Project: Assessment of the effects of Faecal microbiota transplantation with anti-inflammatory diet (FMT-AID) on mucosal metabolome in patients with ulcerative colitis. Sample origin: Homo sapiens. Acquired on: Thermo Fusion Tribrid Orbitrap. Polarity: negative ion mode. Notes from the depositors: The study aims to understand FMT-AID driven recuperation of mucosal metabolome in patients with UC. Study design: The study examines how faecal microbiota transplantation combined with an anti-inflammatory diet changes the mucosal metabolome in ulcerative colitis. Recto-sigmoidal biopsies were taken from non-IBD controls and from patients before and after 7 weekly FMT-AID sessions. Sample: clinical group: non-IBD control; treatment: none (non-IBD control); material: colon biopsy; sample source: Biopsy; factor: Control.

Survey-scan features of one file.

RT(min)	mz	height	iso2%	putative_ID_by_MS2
0.89	377.087	8.0e5	-
0.89	140.994	5.4e5	-
0.89	217.030	4.2e5	-
0.89	241.012	3.8e5	-
0.92	132.946	2.5e6	-
0.92	267.073	2.2e6	1
0.92	147.030	1.7e6	-	C5H7O5-
0.92	129.019	1.1e6	-	C5H5O4-
0.92	333.060	7.1e5	-	C9H18O11P-
0.92	226.997	4.7e5	-
0.92	365.050	3.6e5	-
0.95	308.100	6.1e6	1
0.95	191.020	2.7e6	1	C6H7O7-
0.95	78.959	2.2e6	-
0.95	209.031	1.3e6	-	C6H9O8-
0.95	142.975	7.7e5	-
0.95	344.076	6.1e5	27
0.95	205.840	5.3e5	-
0.95	116.072	3.5e5	-
0.98	195.811	1.8e7	-
0.98	201.802	2.3e6	-
0.98	406.077	2.1e6	2
0.98	288.998	1.0e6	-	C6H10O11P-
0.98	207.837	4.8e5	-
0.98	568.130	4.4e5	-
1.00	504.054	4.3e5	-
1.06	133.014	1.6e7	1
1.06	275.089	1.3e6	-	C10H15N2O7-
1.06	373.067	4.5e5	-
1.09	96.970	1.5e7	-	H2O4P-
1.09	155.866	1.8e6	-
1.09	115.004	1.5e6	-
1.09	275.022	1.4e6	-
1.09	307.008	9.6e5	-
1.09	259.809	5.0e5	-
1.09	257.812	4.8e5	-
1.09	274.026	3.2e5	-
1.09	157.863	3.0e5	-
1.12	133.014	1.9e7	1
1.12	259.023	1.5e7	2
1.12	194.947	1.3e7	-
1.12	357.000	9.1e6	2	C6H15O13P2-
1.12	176.936	6.7e6	-
1.12	292.924	4.4e6	-
1.12	132.947	3.7e6	-
1.12	153.869	2.8e6	-
1.12	78.959	2.6e6	-
1.12	454.978	1.8e6	3
1.12	136.892	1.2e6	-
1.12	326.990	1.1e6	-	C5H13O12P2-
1.12	519.054	9.2e5	-
1.12	230.992	8.2e5	-	C4H8O9P-
1.12	314.906	7.6e5	-
1.12	393.045	7.0e5	6	C10H18O14P-
1.12	412.884	5.9e5	-
1.12	398.027	5.2e5	-	C8H18NO13P2-
1.12	338.990	5.1e5	-
1.12	390.902	4.6e5	-
1.12	387.011	3.6e5	-
1.12	476.960	3.2e5	-
1.12	154.869	3.0e5	-
1.15	111.020	1.6e6	-
1.15	134.943	1.2e6	-
1.15	266.968	8.9e5	-	C3H9O10P2-
1.15	289.034	7.6e5	-	C7H14O10P-
1.18	96.970	1.4e7	-	H2O4P-
1.18	132.947	3.6e6	-
1.18	322.046	1.5e6	-
1.18	420.023	1.1e6	-
1.21	148.044	5.3e5	-
1.24	89.024	2.3e7	1
1.24	134.895	4.2e6	-
1.24	231.032	2.4e6	-
1.24	230.036	5.1e5	-
1.27	96.970	1.3e7	-	H2O4P-
1.27	187.042	4.5e6	-
1.27	187.002	1.9e6	-	C3H8O7P-
1.27	89.025	1.2e6	-
1.27	186.046	1.1e6	-
1.27	168.991	8.1e5	-
1.27	115.021	5.0e5	-
1.27	213.890	3.8e5	-
1.27	171.007	3.3e5	-
1.27	89.026	3.1e5	-
1.30	197.808	3.0e7	-
1.30	89.024	2.5e7	1
1.30	195.811	2.5e7	-
1.30	80.975	1.7e6	-
1.30	196.895	1.6e6	-
1.30	136.892	1.4e6	-
1.30	306.077	1.3e6	5
1.30	174.840	1.1e6	-
1.30	216.929	7.8e5	-
1.30	135.895	5.3e5	-
1.30	178.952	4.5e5	-
1.30	404.055	3.8e5	-
1.30	125.001	3.8e5	-
1.33	96.970	1.3e7	-	H2O4P-
1.33	134.895	4.5e6	-
1.33	89.026	4.4e5	-
1.36	89.024	2.8e7	-
1.39	176.837	3.5e5	-
1.39	378.982	3.5e5	-
1.39	264.999	3.4e5	-
1.42	199.805	2.2e7	-
1.42	167.021	3.2e6	-	Uric acid, C5H4N4O3 [M-H]-
1.42	193.816	2.2e6	-
1.42	172.843	1.2e6	-
1.42	183.016	6.7e5	-	C5H3N4O4-
1.42	197.802	3.3e5	-
1.42	82.972	3.3e5	-
1.45	96.970	5.9e6	-	H2O4P-
1.45	116.929	2.7e6	-
1.45	229.012	2.1e6	-	C5H10O8P-
1.45	154.928	8.6e5	-
1.45	316.982	4.4e5	28
1.45	197.023	4.1e5	-
1.45	156.925	3.1e5	-
1.47	245.044	7.2e5	-	C6H14O8P-
1.50	300.050	1.6e6	2	C8H15NO9P-
1.50	205.840	1.2e6	-
1.50	207.837	1.2e6	-
1.50	160.842	1.1e6	-
1.53	135.031	2.7e7	-	C5H3N4O-
1.53	171.008	3.8e6	31
1.53	199.038	2.0e6	-
1.53	174.041	8.9e5	-
1.53	110.985	4.2e5	-
1.53	185.022	3.5e5	-	C4H10O6P-
1.53	136.028	3.4e5	-
1.56	135.031	2.5e7	-	C5H3N4O-
1.59	116.929	3.0e6	-
1.59	346.057	9.9e5	-	C10H13N5O7P-
1.59	197.805	7.4e5	-
1.59	197.813	7.1e5	-
1.59	92.928	6.8e5	-
1.59	195.817	6.0e5	-
1.59	195.808	4.7e5	-
1.59	94.925	4.2e5	-
1.59	197.814	4.1e5	-
1.59	135.034	3.9e5	-
1.59	199.810	3.3e5	-
1.62	193.817	2.3e6	-
1.62	160.842	1.2e6	-
1.62	162.839	1.1e6	-
1.62	198.808	9.3e5	52
1.62	196.812	7.8e5	-
1.62	162.843	5.3e5	-
1.62	164.840	4.7e5	-
1.62	195.818	3.4e5	-
1.62	197.803	3.3e5	-
1.65	197.808	4.7e7	-
1.65	195.812	3.9e7	-
1.65	199.805	2.3e7	-
1.65	201.802	4.9e6	8
1.65	128.036	1.8e6	-	C5H6NO3-
1.65	288.121	4.3e5	-
1.65	164.837	3.0e5	-
1.68	134.895	1.7e6	-
1.71	116.929	3.5e6	-
1.74	207.837	2.0e6	32
1.74	96.960	4.7e5	-
1.80	89.024	4.1e6	-
1.83	128.035	9.0e6	-	C5H6NO3-
1.83	205.840	2.8e6	-
1.83	221.852	1.1e6	98
1.83	185.994	5.2e5	31
1.83	160.062	3.7e5	-	C6H10NO4-
1.83	225.846	3.1e5	-
1.83	214.989	3.0e5	-
1.86	89.024	4.4e6	-
1.86	91.004	1.8e6	-
1.86	215.869	5.7e5	-
1.86	217.866	3.7e5	-
1.86	225.017	3.3e5	-
1.86	225.898	3.1e5	-
1.89	257.820	1.3e6	-
1.89	255.823	1.3e6	-
1.89	288.878	1.3e6	-
1.89	290.875	1.2e6	-
1.89	259.817	4.0e5	-
1.89	292.872	3.7e5	-
1.92	208.985	3.2e5	-
1.95	151.026	2.9e7	-
1.95	116.929	4.2e6	-
1.95	214.022	1.1e6	-
1.95	117.929	4.9e5	-
1.95	249.004	4.6e5	-
1.95	250.952	3.7e5	-
1.95	152.023	3.5e5	-
1.95	236.004	3.4e5	-
1.95	280.069	3.2e5	-	C10H10N5O5-
1.98	160.935	4.8e5	-
1.98	219.014	3.3e5	-
2.01	180.067	2.4e6	-
2.01	191.020	1.9e6	1	Citric acid, C6H8O7 [M-H]-
2.01	372.106	1.5e6	-
2.01	383.124	6.5e5	-	Tyrosine, C9H11NO3 [2M+Na-2H]-
2.04	91.004	1.9e6	-
2.04	395.097	1.2e6	-
